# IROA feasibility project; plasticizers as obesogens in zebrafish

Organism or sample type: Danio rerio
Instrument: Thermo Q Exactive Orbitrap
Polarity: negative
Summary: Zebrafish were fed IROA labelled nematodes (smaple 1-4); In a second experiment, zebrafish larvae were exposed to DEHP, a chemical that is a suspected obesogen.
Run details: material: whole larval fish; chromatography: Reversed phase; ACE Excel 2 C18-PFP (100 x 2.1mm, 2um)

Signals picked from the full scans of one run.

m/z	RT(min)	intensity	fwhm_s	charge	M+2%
374.911	5.67	1.8e4	2	-	-
100.988	5.71	5.0e4	1	-	-
88.901	5.71	6.0e4	2	-	-
92.007	5.72	6.9e4	15	-	-
100.988	5.72	6.1e4	3	-	-
208.917	5.73	2.0e4	7	-	-
89.077	5.73	3.1e4	2	-	-
196.941	5.73	1.9e4	2	-	-
88.965	5.75	1.3e5	4	-	-
100.988	5.76	5.4e4	1	-	-
246.971	5.76	2.1e4	2	-	-
89.075	5.77	1.2e5	1	-	-
88.901	5.78	7.2e4	1	-	-
100.988	5.79	5.8e4	3	-	-
298.916	5.81	2.2e4	1	-	-
92.025	5.81	2.9e4	7	-	-
222.947	5.81	2.3e4	3	-	-
89.010	5.82	1.2e5	6	-	-
103.999	5.82	2.0e4	6	-	-
219.893	5.82	2.0e4	4	-	-
88.965	5.84	1.2e5	8	-	-
89.076	5.85	5.1e4	2	-	-
100.988	5.85	4.8e4	2	-	-
156.962	5.86	1.9e4	8	-	-
174.004	5.87	3.0e4	30	-	-
149.009	5.89	4.5e4	51	-	-
100.988	5.89	5.7e4	6	-	-
82.971	5.90	2.0e4	3	-	-
88.899	5.90	1.0e5	3	-	-
89.024	5.91	3.4e4	18	-	-
89.075	5.91	1.1e5	2	-	-
92.025	5.91	4.7e4	6	-	-
89.076	5.92	7.5e4	1	-	-
88.901	5.92	6.6e4	3	-	-
92.007	5.94	6.3e4	13	-	-
201.015	5.94	3.7e4	43	-	-
309.109	5.94	2.4e4	4	-	-
89.010	5.95	1.1e5	2	-	-
89.075	5.95	8.1e4	2	-	-
156.962	5.95	1.8e4	3	-	-
88.899	5.97	6.2e4	2	-	-
310.931	5.97	2.3e4	8	-	-
115.999	6.00	5.5e4	58	-	-
231.956	6.00	1.9e4	3	-	-
88.901	6.00	4.1e4	1	-	-
100.988	6.01	4.4e4	3	-	-
160.842	6.02	2.1e4	8	-	-
88.901	6.03	5.8e4	2	-	-
187.108	6.03	2.7e4	3	-	-
231.955	6.04	2.2e4	1	-	-
89.075	6.04	7.3e4	2	-	-
211.981	6.04	3.5e4	46	-	-
88.899	6.05	7.3e4	2	-	-
164.058	6.05	5.6e4	3	-	-
89.077	6.05	3.3e4	2	-	-
221.941	6.05	1.9e4	2	-	-
206.032	6.06	6.5e4	2	-	-
208.048	6.06	4.0e4	3	-	-
207.040	6.06	3.0e4	3	-	-
162.839	6.06	2.1e4	2	-	-
131.035	6.06	8.9e4	4	-	-
162.042	6.06	3.4e4	3	-	-
89.075	6.08	7.4e4	2	-	-
88.899	6.08	7.4e4	1	-	-
92.007	6.10	6.9e4	3	-	-
146.010	6.10	6.0e4	56	-	-
189.999	6.10	2.3e4	6	-	-
185.020	6.10	2.0e4	3	-	-
379.051	6.10	1.1e5	2	1	-
403.048	6.10	5.0e4	2	-	-
100.988	6.10	4.4e4	8	-	-
365.051	6.10	3.3e4	2	-	-
117.019	6.10	2.5e4	9	-	-
311.063	6.10	2.5e4	1	-	-
313.078	6.10	9.7e4	2	1	-
132.995	6.10	3.0e4	3	-	-
381.066	6.10	2.8e4	2	-	-
465.019	6.10	2.4e4	2	-	-
303.049	6.11	1.2e5	2	1	39
535.155	6.11	9.7e4	2	1	-
135.030	6.11	9.7e4	2	1	-
269.090	6.11	5.5e4	3	-	-
325.032	6.11	4.2e4	2	-	-
557.136	6.11	3.5e4	2	1	-
441.020	6.11	2.4e4	2	-	-
365.084	6.11	2.0e4	2	-	-
397.030	6.11	8.6e4	2	-	-
368.084	6.11	2.3e4	2	-	-
204.980	6.12	2.6e4	2	-	-
103.999	6.12	2.1e4	1	-	-
73.996	6.12	1.9e4	2	-	-
232.974	6.13	2.5e4	8	-	-
310.931	6.13	2.6e4	8	-	-
92.025	6.14	8.4e4	15	-	-
127.999	6.14	3.5e4	33	-	-
148.025	6.15	1.0e5	59	-	-
78.958	6.15	2.1e4	9	-	-
134.009	6.15	2.1e4	3	-	-
160.842	6.15	1.9e4	6	-	-
198.936	6.15	1.3e5	331	-	-
88.983	6.16	1.3e5	1	-	-
88.901	6.17	5.4e4	3	-	-
92.025	6.18	8.4e4	3	-	-
155.010	6.18	3.9e4	37	-	-
316.039	6.18	3.7e4	2	-	-
89.075	6.18	8.5e4	2	-	-
75.008	6.18	1.1e5	86	-	-
88.899	6.18	8.7e4	1	-	-
227.054	6.18	2.7e4	3	-	-
97.065	6.19	3.9e4	3	-	-
101.024	6.19	3.5e4	3	-	-
159.066	6.20	1.3e5	3	-	-
89.076	6.20	3.9e4	1	-	-
246.944	6.20	2.1e4	5	-	-
88.965	6.21	8.3e4	8	-	-
92.025	6.21	8.9e4	2	-	-
103.014	6.21	6.7e4	87	-	-
237.087	6.22	1.0e5	2	1	-
350.071	6.24	1.1e5	2	-	-
318.060	6.24	4.2e4	2	-	-
394.060	6.24	2.3e4	2	-	-
362.050	6.24	2.1e4	2	-	-
412.041	6.25	2.7e4	2	-	-
305.942	6.25	1.8e4	6	-	-
112.004	6.25	9.7e4	58	-	-
92.025	6.27	9.2e4	4	-	-
173.020	6.27	1.9e4	3	-	-
89.075	6.28	7.7e4	2	-	-
88.899	6.28	6.7e4	1	-	-
89.024	6.28	3.9e4	24	-	-
368.036	6.28	3.6e4	2	-	-
306.066	6.28	3.5e4	3	-	-
134.865	6.28	1.9e4	2	-	-
300.049	6.28	1.1e5	3	1	-
294.029	6.28	8.0e4	3	1	-
97.004	6.28	4.1e4	7	-	-
115.015	6.28	4.0e4	73	-	-
89.076	6.28	3.8e4	1	-	-
362.017	6.28	2.5e4	2	-	-
228.050	6.28	2.2e4	2	-	-
138.031	6.29	9.3e4	85	-	-
169.088	6.29	6.0e4	3	-	-
282.069	6.29	2.5e4	3	-	-
215.031	6.29	2.4e4	10	-	-
276.049	6.29	2.4e4	3	-	-
344.038	6.29	2.4e4	2	-	-
99.019	6.29	8.2e4	20	-	-
169.026	6.29	5.7e4	61	-	-
158.009	6.29	4.6e4	37	-	-
221.941	6.30	2.2e4	5	-	-
92.025	6.30	9.9e4	7	-	-
148.954	6.30	2.9e4	7	-	-
628.069	6.30	2.5e4	1	-	-
313.531	6.30	2.3e4	2	-	-
133.014	6.30	5.1e4	57	-	-
142.015	6.30	5.0e4	49	-	-
231.025	6.31	3.1e4	42	-	-
360.142	6.31	2.2e4	2	-	-
223.034	6.31	5.2e4	2	-	-
178.037	6.31	1.9e4	2	-	-
180.052	6.31	4.4e4	3	-	-
222.027	6.32	3.7e4	3	-	-
619.108	6.32	2.9e4	1	-	-
185.020	6.32	2.2e4	9	-	-
132.030	6.33	1.0e5	73	-	-
109.004	6.33	2.4e4	11	-	-
219.893	6.33	2.3e4	1	-	-
259.876	6.33	2.3e4	2	-	-
89.010	6.33	7.9e4	16	-	-
102.019	6.35	8.1e4	86	-	-
88.901	6.36	3.0e4	2	-	-
88.966	6.36	6.8e4	5	-	-
187.035	6.36	5.3e4	55	-	-
319.066	6.37	3.2e4	2	-	-
360.141	6.37	2.6e4	2	-	-
146.046	6.38	2.2e4	61	-	-
136.932	6.38	2.1e4	11	-	-
99.019	6.39	8.1e4	4	-	-
89.024	6.39	3.6e4	5	-	-
93.008	6.39	2.2e4	1	-	-
259.876	6.40	2.0e4	3	-	-
89.075	6.40	8.1e4	1	-	-
88.899	6.40	6.4e4	4	-	-
160.025	6.41	3.2e4	47	-	-
312.096	6.41	2.9e4	2	-	-
356.084	6.41	1.9e4	1	-	-
131.018	6.41	1.9e4	1	-	-
334.076	6.41	2.9e4	2	-	-
643.120	6.42	2.5e4	2	-	-
628.069	6.42	2.0e4	1	-	-
144.030	6.43	6.3e4	68	-	-
137.981	6.43	2.1e4	9	-	-
88.901	6.44	3.3e4	4	-	-
100.988	6.44	2.8e4	8	-	-
127.999	6.44	2.1e4	1	-	-
651.100	6.45	3.2e4	2	-	-
501.131	6.45	2.7e4	2	-	-
87.008	6.45	7.7e4	37	-	-
92.007	6.46	6.9e4	26	-	-
127.999	6.47	2.1e4	4	-	-
